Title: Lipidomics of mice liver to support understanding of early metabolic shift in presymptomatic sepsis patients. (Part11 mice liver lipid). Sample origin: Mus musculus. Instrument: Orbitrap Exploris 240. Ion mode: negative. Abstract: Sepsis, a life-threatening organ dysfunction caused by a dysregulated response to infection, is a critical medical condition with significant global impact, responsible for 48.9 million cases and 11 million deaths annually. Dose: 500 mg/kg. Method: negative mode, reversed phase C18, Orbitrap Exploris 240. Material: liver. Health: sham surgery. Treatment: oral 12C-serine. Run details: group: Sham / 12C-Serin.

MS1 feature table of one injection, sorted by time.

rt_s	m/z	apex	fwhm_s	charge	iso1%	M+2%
129	226.966	1.0e5	7	-	-	-
129	440.889	4.2e5	74	-	-	-
129	421.226	3.9e5	4	1	21	-
129	311.169	3.9e5	5	1	21	-
129	513.226	3.5e5	5	1	21	-
129	325.184	3.3e5	6	1	22	-
129	474.192	3.0e5	4	1	22	-
129	570.846	2.9e5	20	-	-	-
129	803.397	2.7e5	3	1	44	59
129	429.195	2.6e5	3	1	40	-
129	575.197	2.2e5	3	1	25	-
129	297.153	2.0e5	5	1	18	-
129	277.184	2.0e5	3	-	-	-
129	604.150	1.8e5	4	1	27	-
129	683.504	1.7e5	3	1	41	-
129	672.137	1.6e5	3	-	-	-
129	542.179	1.5e5	4	1	20	-
129	801.399	1.5e5	3	-	-	-
129	731.507	1.5e5	5	1	59	-
129	802.401	1.5e5	3	-	-	-
129	507.121	1.5e5	6	1	41	35
129	371.066	1.4e5	4	1	30	-
129	343.994	1.3e5	7	-	-	-
129	459.291	1.3e5	4	1	28	-
129	378.858	1.3e5	7	-	-	-
129	265.148	1.3e5	5	-	-	-
129	322.887	1.2e5	18	-	-	-
129	291.200	1.1e5	5	-	-	-
129	584.284	1.1e5	5	-	-	-
129	632.817	1.1e5	59	-	-	-
129	412.192	1.1e5	5	1	30	-
129	486.882	1.1e5	9	-	-	-
129	377.273	9.6e4	8	1	29	-
129	491.155	9.5e4	4	-	-	-
129	486.192	9.4e4	5	1	39	-
129	501.153	9.2e4	5	1	44	87
129	752.510	8.9e4	3	-	-	-
129	204.957	8.7e4	9	-	-	-
129	305.216	8.5e4	5	-	-	-
129	293.179	8.2e4	5	-	-	-
129	735.520	8.1e4	3	-	-	-
129	440.828	7.9e4	5	-	-	-
129	299.026	7.7e4	7	-	-	-
129	328.881	7.5e4	14	-	-	-
129	290.934	7.3e4	7	-	-	-
129	489.154	7.2e4	5	-	-	-
129	755.508	7.1e4	5	1	56	-
129	654.808	7.1e4	15	-	-	-
129	734.108	6.8e4	4	-	-	-
130	429.266	1.9e5	5	1	23	-
130	339.200	1.9e5	7	1	22	-
130	446.846	1.1e5	9	-	-	-
130	456.862	8.0e4	22	-	-	-
130	424.911	6.8e4	7	-	-	-
131	458.128	1.6e5	7	1	20	-
131	452.139	9.1e4	6	-	-	-
131	576.803	7.0e4	22	-	-	-
131	517.240	1.9e5	7	-	-	-
131	489.245	1.5e5	7	1	37	-
131	491.114	1.2e5	8	-	-	-
131	382.145	8.5e4	4	-	-	-
131	513.117	8.2e4	8	-	-	-
132	521.082	1.9e5	3	1	44	31
132	433.191	1.1e5	4	1	21	-
132	437.212	1.0e5	4	1	28	-
132	703.473	8.0e4	3	-	-	-
132	439.097	6.8e4	3	-	-	-
133	465.207	2.9e5	4	1	22	-
133	515.190	2.7e5	3	1	34	-
133	432.161	2.0e5	4	1	40	-
133	403.158	1.6e5	4	-	-	-
133	557.059	1.5e5	3	1	46	57
133	635.076	1.2e5	3	1	42	-
133	422.132	9.1e4	3	-	-	-
133	474.103	9.1e4	3	-	-	-
133	563.149	9.1e4	4	-	-	-
133	631.136	7.9e4	3	-	-	-
133	476.100	7.0e4	3	-	-	-
133	637.050	2.1e5	3	1	44	32
133	464.074	1.6e5	4	1	24	85
133	404.165	7.5e4	3	-	-	-
134	652.104	8.6e4	9	-	-	-
135	671.099	1.6e5	4	-	-	-
135	228.960	1.5e5	9	-	-	-
135	787.066	1.4e5	3	1	70	51
135	254.956	1.3e5	7	-	-	-
135	672.100	1.1e5	4	1	57	43
135	313.238	7.3e4	4	-	-	-
137	232.764	8.3e4	7	-	-	-
137	653.080	8.3e4	3	1	49	-
138	582.378	1.1e5	4	-	-	-
139	234.761	7.7e4	41	-	-	-
140	591.137	2.8e5	5	-	-	-
140	608.986	2.6e5	3	-	-	-
140	645.072	2.5e5	3	-	-	-
140	621.093	1.8e5	2	-	-	-
140	619.016	1.4e5	3	-	-	-
140	545.039	1.3e5	4	-	-	-
140	593.097	1.2e5	3	-	-	-
140	594.014	1.0e5	5	-	-	-
140	300.902	9.6e4	5	-	-	-
140	384.875	7.4e4	8	-	-	-
141	203.074	2.5e5	5	-	-	-
141	533.118	2.4e5	5	1	51	-
141	294.885	2.2e5	107	-	-	-
141	201.071	2.0e5	5	-	-	-
141	544.038	1.8e5	3	-	-	-
141	227.494	1.1e5	4	-	-	-
141	460.876	9.4e4	8	-	-	-
141	372.901	3.2e5	155	-	-	-
141	417.071	2.0e5	3	-	-	-
141	645.992	1.5e5	4	-	-	-
141	669.110	1.3e5	4	-	-	-
141	647.990	8.7e4	5	-	-	-
141	289.938	7.5e4	9	-	-	-
142	441.207	3.4e5	4	1	28	-
142	380.165	3.3e5	4	1	20	-
142	279.233	2.7e5	3	-	-	-
142	389.076	2.6e5	5	1	29	-
142	607.137	1.7e5	3	-	-	-
142	421.138	1.5e5	4	-	-	-
142	305.917	1.2e5	8	-	-	-
142	280.941	1.1e5	5	-	-	-
142	212.911	1.0e5	7	-	-	-
142	727.476	9.6e4	3	-	-	-
142	508.815	7.9e4	7	-	-	-
142	291.200	6.9e4	7	-	-	-
143	398.132	4.1e5	4	1	31	40
143	450.103	2.3e5	3	-	-	-
143	444.068	1.6e5	3	-	-	-
143	413.212	1.4e5	4	-	-	-
143	424.155	1.3e5	3	-	-	-
143	421.226	1.3e5	6	-	-	-
143	229.921	7.5e4	30	-	-	-
143	671.099	2.5e5	3	-	-	-
143	672.100	1.9e5	3	1	64	-
143	321.904	1.6e5	108	-	-	-
143	717.104	1.3e5	3	1	65	-
143	533.236	1.0e5	2	-	-	-
144	787.066	1.1e5	3	-	-	-
144	642.015	7.6e4	3	-	-	-
144	296.882	7.0e4	50	-	-	-
145	595.095	1.2e5	3	1	51	-
145	651.103	3.3e5	4	1	61	39
145	670.028	7.2e4	4	1	46	60
145	631.986	6.9e4	3	1	41	81
145	494.325	6.7e4	4	-	-	-
148	204.974	1.5e5	30	-	-	-
151	419.180	1.5e5	4	1	29	-
154	232.764	9.0e4	36	-	-	-
155	607.059	1.0e5	4	1	54	21
166	341.049	3.4e5	30	-	-	-
166	419.180	1.6e5	5	1	26	-
166	313.054	7.1e4	28	-	-	-
167	205.840	2.4e5	28	-	-	-
167	207.837	2.3e5	28	-	-	-
167	215.868	1.8e5	28	-	-	-
167	596.393	1.5e5	5	1	33	-
167	651.103	1.3e5	5	1	50	32
167	217.866	1.1e5	28	-	-	-
167	225.897	9.3e4	6	-	-	-
167	229.874	8.6e4	28	-	-	-
167	200.859	6.8e4	3	-	-	-
168	219.845	3.7e5	30	-	-	-
168	221.842	2.8e5	30	-	-	-
168	228.960	1.5e5	30	-	-	-
168	255.822	1.1e5	30	-	-	-
168	252.997	1.1e5	46	-	-	-
168	209.834	7.2e4	38	-	-	-
168	502.137	7.1e4	29	1	32	72
169	261.892	7.0e4	28	-	-	-
170	257.819	1.2e5	29	-	-	-
170	254.957	1.2e5	31	-	-	-
173	740.098	1.7e5	6	-	-	-
173	767.053	1.5e5	7	1	59	73
173	255.770	7.0e4	7	-	-	-
174	770.130	2.8e5	5	-	-	-
174	201.071	2.7e5	5	-	-	-
174	732.022	2.0e5	5	1	52	-
174	742.052	1.3e5	5	-	-	-
174	743.052	1.0e5	6	-	-	-
174	554.869	9.4e4	10	-	-	-
174	576.802	9.3e4	5	-	-	-
174	312.858	7.0e4	7	-	-	-
174	1272.225	4.3e5	3	1	112	110
174	769.995	4.1e5	5	1	55	-
174	793.110	3.7e5	7	1	71	58
174	794.032	3.4e5	6	1	68	69
174	741.135	2.5e5	5	1	61	44
174	203.074	2.3e5	5	-	-	-
174	240.059	1.4e5	3	-	-	-
174	739.173	1.3e5	3	-	-	-
174	768.130	1.3e5	4	-	-	-
174	632.817	1.2e5	15	-	-	-
174	883.083	1.0e5	4	-	-	-
174	723.144	9.7e4	5	-	-	-
174	715.094	9.0e4	5	-	-	-
174	628.806	8.2e4	5	-	-	-
174	740.137	8.2e4	5	-	-	-
174	709.078	7.6e4	5	-	-	-
174	528.863	7.4e4	7	-	-	-
175	697.127	4.1e5	5	1	57	89
175	738.101	3.3e5	6	1	66	-
175	502.859	2.9e5	37	-	-	-
175	681.156	2.1e5	5	-	-	-
175	682.156	2.0e5	5	-	-	-
175	881.083	1.9e5	3	-	-	-
175	227.495	1.2e5	5	-	-	-
175	700.804	9.8e4	11	-	-	-
175	706.821	9.7e4	8	-	-	-
175	672.149	8.8e4	3	-	-	-
175	564.829	8.6e4	8	-	-	-
175	241.056	8.1e4	7	-	-	-
175	741.098	8.1e4	5	-	-	-
175	588.819	7.5e4	10	-	-	-
175	616.839	7.0e4	6	-	-	-
176	769.129	4.2e5	5	-	-	-
176	771.129	1.8e5	5	-	-	-
176	701.122	1.7e5	4	-	-	-
176	785.038	1.1e5	5	-	-	-
176	783.038	1.1e5	5	-	-	-
176	508.341	9.9e4	3	-	-	-
176	390.873	7.8e4	8	-	-	-
177	489.828	6.9e4	9	-	-	-
179	518.143	1.2e5	4	1	33	-
179	935.357	8.6e4	3	1	87	61
180	473.270	4.1e5	4	1	26	-
180	492.195	1.7e5	3	1	28	38
180	445.275	1.7e5	3	1	25	-
180	520.139	1.4e5	4	1	32	27
180	502.223	9.9e4	3	1	33	-
180	505.172	8.6e4	4	1	24	-
180	595.101	2.9e5	3	1	49	43
180	235.926	1.4e5	5	-	-	-
180	400.155	8.2e4	5	-	-	-
180	229.921	7.5e4	8	-	-	-
181	384.161	4.2e5	5	1	27	-
181	416.074	3.9e5	5	1	18	85
181	467.190	3.5e5	5	1	25	-
181	417.207	1.8e5	5	1	21	-
181	594.396	1.4e5	3	1	37	-
181	426.103	1.4e5	5	1	23	63
181	476.085	1.1e5	5	1	23	56
181	397.138	1.1e5	5	1	36	-
181	677.424	9.4e4	3	1	42	-
181	651.123	8.3e4	3	-	-	-
181	713.095	8.2e4	4	1	33	-
181	509.236	7.4e4	6	-	-	-
181	583.136	6.9e4	4	-	-	-
182	374.132	3.1e5	5	1	23	30
182	420.068	1.1e5	6	-	-	-
182	255.233	1.0e5	5	-	-	-
182	389.212	8.2e4	5	-	-	-
182	703.477	7.0e4	5	1	54	-
184	341.049	2.6e5	4	1	12	-
184	207.837	1.1e5	10	-	-	-
184	205.840	1.0e5	11	-	-	-
184	215.868	9.4e4	11	-	-	-
184	257.819	8.3e4	5	-	-	-
185	299.002	3.3e5	5	1	7	-
185	219.845	2.8e5	11	-	-	-
185	228.960	1.5e5	11	-	-	-
185	502.137	8.8e4	5	-	-	-
185	255.822	8.7e4	5	-	-	-
186	595.101	1.6e5	3	1	40	-
187	223.028	2.0e5	7	-	-	-
187	239.060	1.6e5	7	-	-	-
187	494.190	1.1e5	6	-	-	-
187	745.121	1.0e5	5	1	67	64
188	523.252	4.2e5	6	1	31	7
188	457.297	1.6e5	5	1	26	-
188	343.994	1.3e5	6	-	-	-
188	772.454	1.2e5	3	-	-	-
188	316.887	1.1e5	6	-	-	-
188	293.179	9.8e4	5	-	-	-
188	541.166	9.4e4	3	-	-	-
188	424.911	6.9e4	45	-	-	-
188	384.875	6.9e4	6	-	-	-
188	457.226	4.1e5	4	1	38	-
188	808.573	3.8e5	3	1	55	-
188	339.200	3.3e5	5	1	21	-
188	248.900	2.6e5	5	-	-	-
188	297.153	2.5e5	5	1	24	-
188	277.184	2.4e5	4	1	18	-
188	603.227	2.0e5	4	1	31	-
188	291.200	1.9e5	4	-	-	-
188	265.148	1.7e5	4	-	-	-
188	857.462	1.6e5	4	1	70	-
188	791.582	1.6e5	3	1	61	-
188	377.273	1.6e5	7	1	34	-
188	739.566	1.6e5	4	1	57	-
188	671.215	1.5e5	4	1	27	-
188	403.306	1.4e5	4	1	17	-
188	609.152	1.3e5	4	1	27	-
188	677.139	1.3e5	4	-	-	-
188	700.169	1.2e5	5	1	36	-
188	1005.500	1.2e5	3	-	-	-
188	446.846	1.1e5	6	-	-	-
188	248.960	1.1e5	38	-	-	-
188	415.115	1.1e5	3	-	-	-
188	807.576	1.0e5	3	-	-	-
188	226.966	1.0e5	42	-	-	-
188	417.112	1.0e5	3	-	-	-
188	204.957	9.5e4	6	-	-	-
188	519.186	9.4e4	4	-	-	-
188	709.520	9.3e4	3	-	-	-
188	309.174	9.3e4	4	-	-	-
188	517.186	9.0e4	3	-	-	-
188	305.216	8.9e4	5	-	-	-
188	356.923	8.8e4	8	-	-	-
188	843.489	8.4e4	3	-	-	-
188	353.200	8.3e4	5	-	-	-
188	529.184	7.8e4	5	1	46	72
188	524.850	7.7e4	7	3	84	-
188	514.832	7.7e4	7	-	-	-
188	863.455	7.2e4	3	-	-	-
188	516.186	7.2e4	4	-	-	-
188	841.490	7.0e4	3	-	-	-
188	533.182	6.9e4	4	-	-	-
188	419.110	6.9e4	3	-	-	-
188	337.205	6.8e4	4	-	-	-
188	319.889	6.8e4	7	-	-	-
189	502.223	3.9e5	4	1	25	-
189	381.174	3.8e5	4	1	31	-
189	570.211	2.4e5	5	1	30	-
189	281.249	2.0e5	3	1	11	-
189	859.459	1.9e5	4	1	65	79
189	632.181	1.9e5	4	1	27	-
189	255.233	1.7e5	3	-	-	-
189	759.539	1.6e5	5	1	48	-
189	491.359	1.3e5	5	1	30	-
189	487.322	1.2e5	5	-	-	-
189	378.858	1.2e5	7	-	-	-
189	535.181	1.1e5	3	-	-	-
189	739.109	8.8e4	4	-	-	-
189	859.570	7.9e4	3	-	-	-
189	534.182	7.1e4	3	-	-	-
189	672.099	7.0e4	3	1	64	-
190	581.140	4.3e5	3	1	56	36
190	493.206	1.7e5	6	-	-	-
190	443.223	1.3e5	5	1	22	-
190	486.159	1.2e5	7	1	35	-
190	671.096	9.9e4	3	-	-	-
190	612.315	7.8e4	5	-	-	-
190	641.107	3.8e5	5	1	54	42
190	410.176	1.3e5	6	1	31	-
190	373.045	1.3e5	6	-	-	-
190	505.172	1.2e5	4	-	-	-
190	480.170	7.3e4	7	-	-	-
191	545.272	1.6e5	3	1	34	-
191	522.136	1.6e5	4	1	27	-
191	517.277	1.5e5	3	1	26	-
191	541.148	8.1e4	3	-	-	-
191	494.245	1.8e5	27	-	-	-
191	757.076	7.0e4	3	-	-	-
193	492.109	7.4e4	32	-	-	-
193	725.123	4.4e5	7	1	64	43
193	665.137	4.1e5	3	1	49	31
193	229.874	7.5e4	17	-	-	-
194	521.083	4.4e5	3	1	37	29
194	681.096	3.5e5	4	1	49	40
194	647.109	2.5e5	4	1	55	55
194	611.133	1.7e5	3	1	40	29
194	271.007	8.4e4	33	-	-	-
195	598.130	1.3e5	3	-	-	-
195	449.080	1.1e5	3	-	-	-
195	680.057	4.4e5	3	1	40	31
195	535.134	4.1e5	3	1	51	32
195	663.994	2.8e5	3	1	35	16
195	203.087	1.8e5	4	-	-	-
195	623.109	1.8e5	3	1	39	54
195	649.130	1.7e5	4	1	50	-
195	683.006	1.3e5	3	-	-	-
195	693.035	1.1e5	4	-	-	-
195	701.085	1.1e5	5	-	-	-
195	694.035	9.7e4	3	-	-	-
195	607.137	8.7e4	4	-	-	-
195	720.011	8.6e4	4	1	71	56
195	695.111	8.5e4	3	-	-	-
195	599.131	8.4e4	3	1	61	-
195	203.074	8.2e4	4	-	-	-
195	702.087	8.1e4	3	1	66	-
195	203.082	7.7e4	5	-	-	-
195	719.091	7.6e4	4	-	-	-
195	664.081	7.4e4	3	-	-	-
195	625.031	7.1e4	3	-	-	-
195	861.339	7.1e4	3	1	72	-
196	736.519	1.4e5	3	1	56	-
196	362.873	6.7e4	13	-	-	-
197	494.106	7.8e4	31	-	-	-
197	209.834	6.8e4	29	-	-	-
198	255.822	1.1e5	31	-	-	-
198	502.138	9.2e4	32	-	-	-
199	219.845	3.5e5	31	-	-	-
199	299.002	3.3e5	33	-	-	-
199	221.842	2.4e5	32	-	-	-
199	228.960	1.4e5	31	-	-	-
199	204.974	1.3e5	31	-	-	-
199	252.997	1.3e5	93	-	-	-
199	254.957	1.2e5	32	-	-	-
